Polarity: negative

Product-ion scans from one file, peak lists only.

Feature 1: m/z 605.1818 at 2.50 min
strong (>30%): 166.0525 270.0860 320.0734
medium (5-30%): 79.9555
weak (<5%): 80.9639 152.0378 156.9712 188.1113 252.0719

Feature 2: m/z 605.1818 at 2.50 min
strong (>30%): 166.0525 270.0860 320.0734
medium (5-30%): 79.9555
weak (<5%): 80.9639 152.0378 156.9712 188.1113 252.0719

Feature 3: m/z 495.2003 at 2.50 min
strong (>30%): 495.2049
weak (<5%): 55.0239 61.9868 63.8863 70.9611 459.2185

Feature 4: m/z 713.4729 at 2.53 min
strong (>30%): 713.4658
weak (<5%): 83.0485 677.4886

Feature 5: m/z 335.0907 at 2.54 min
strong (>30%): 335.0882
medium (5-30%): 95.0072 109.8803 237.7388 262.3219 327.6902

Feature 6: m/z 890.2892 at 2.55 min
strong (>30%): 166.0525 270.0858 320.0730
medium (5-30%): 79.9556
weak (<5%): 80.9633 152.0379 156.9714 188.1112 252.0712 271.0862 321.0750

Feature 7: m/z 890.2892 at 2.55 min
strong (>30%): 166.0525 270.0858 320.0730
medium (5-30%): 79.9556
weak (<5%): 80.9633 152.0379 156.9714 188.1112 252.0712 271.0862 321.0750

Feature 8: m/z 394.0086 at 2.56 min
strong (>30%): 108.9002 270.0854
medium (5-30%): 79.9554 166.0540 320.0727
weak (<5%): 188.1105 344.0179

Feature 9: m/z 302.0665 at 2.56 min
strong (>30%): 134.0461 302.0670
medium (5-30%): 93.9154 189.0369 197.0136 266.7534

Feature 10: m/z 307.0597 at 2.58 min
strong (>30%): 87.0615 108.0198 125.0230 176.8847 196.1406 204.0913 224.1487 286.8684

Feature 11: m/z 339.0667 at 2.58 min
strong (>30%): 163.1123
weak (<5%): 123.0073 138.0316

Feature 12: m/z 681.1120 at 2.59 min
strong (>30%): 166.0525 270.0862 320.0736 322.0706
medium (5-30%): 79.9555 108.9006 110.8979 271.0867 272.0793
weak (<5%): 80.9633 152.0365 167.0555 168.0487 188.1112 252.0717 321.0757 344.0177 396.0025

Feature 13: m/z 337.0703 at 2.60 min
strong (>30%): 123.0071 138.0317 301.0944
medium (5-30%): 50.0625 139.0385 187.9616 217.9587 271.2384 277.1807

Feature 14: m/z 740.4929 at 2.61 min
strong (>30%): 61.9869

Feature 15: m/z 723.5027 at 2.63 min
strong (>30%): 677.4901
medium (5-30%): 81.0331 83.0485 225.1612 451.3334
weak (<5%): 125.0709 207.1504 224.1775 367.2711 433.3198 450.3434 659.4903 678.4931 723.4934

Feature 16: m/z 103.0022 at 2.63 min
strong (>30%): 59.0122
medium (5-30%): 75.0073
weak (<5%): 57.0331 60.0158

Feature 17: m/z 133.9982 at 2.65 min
strong (>30%): 90.0078 107.0351
medium (5-30%): 92.0237
weak (<5%): 65.0131 91.0115 106.0029

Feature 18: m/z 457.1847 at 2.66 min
strong (>30%): 457.1812
medium (5-30%): 70.9645 181.0046 306.9816 421.2101
weak (<5%): 106.0122

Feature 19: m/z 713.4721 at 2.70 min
strong (>30%): 713.4810
weak (<5%): 83.0482 225.1607 677.4895

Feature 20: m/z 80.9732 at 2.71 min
strong (>30%): 60.2475 63.1681

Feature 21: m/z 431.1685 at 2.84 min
strong (>30%): 96.9585 431.1647
medium (5-30%): 125.0960 146.8659 251.0946
weak (<5%): 59.0120 71.0123 79.9556 99.0434 108.9004 144.8679 187.0972 221.8997 269.0448 277.9529 309.2185 395.1882

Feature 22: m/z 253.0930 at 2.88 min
strong (>30%): 59.0124
weak (<5%): 61.9868 94.9787

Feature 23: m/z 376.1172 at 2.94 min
strong (>30%): 59.0125 376.1166
medium (5-30%): 71.0736 89.0232 96.9585 164.0592 178.0867 240.8705 273.0783 323.7098 341.1068

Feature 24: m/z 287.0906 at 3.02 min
strong (>30%): 79.9555 81.9518 166.0523 167.0560 168.0476
medium (5-30%): 59.0120 125.0230 144.0167 169.0526 214.9119 232.9248 287.0911
weak (<5%): 96.9422 113.0223 131.9945 163.8283 227.0410

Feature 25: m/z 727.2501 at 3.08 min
strong (>30%): 157.0349 166.0524
medium (5-30%): 79.9555 97.0030 114.0296 284.1009 327.1065 442.1462
weak (<5%): 71.0238 78.9575 140.0095 270.0819 551.1994

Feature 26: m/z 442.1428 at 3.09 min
strong (>30%): 97.0030 157.0350 166.0525
medium (5-30%): 79.9556 114.0297 284.1010
weak (<5%): 59.0231 71.0232 140.0095 327.1064

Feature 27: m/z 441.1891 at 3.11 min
strong (>30%): 97.0027 157.0363 166.0539
medium (5-30%): 79.9560 88.0027 114.0293 284.1002 441.1853
weak (<5%): 59.0124 71.0235 101.0224 140.0089 156.0035 327.1060 395.1885

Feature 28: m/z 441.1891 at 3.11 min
strong (>30%): 97.0027 157.0363 166.0539
medium (5-30%): 79.9560 88.0027 114.0293 284.1002 441.1853
weak (<5%): 59.0124 71.0235 101.0224 140.0089 156.0035 327.1060 395.1885

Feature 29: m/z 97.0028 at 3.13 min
strong (>30%): 97.0029
weak (<5%): 69.0330 78.9654 79.9556 80.9548 81.9517 85.9844

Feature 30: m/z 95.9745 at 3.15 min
strong (>30%): 95.9746
medium (5-30%): 79.9556
weak (<5%): 68.0126
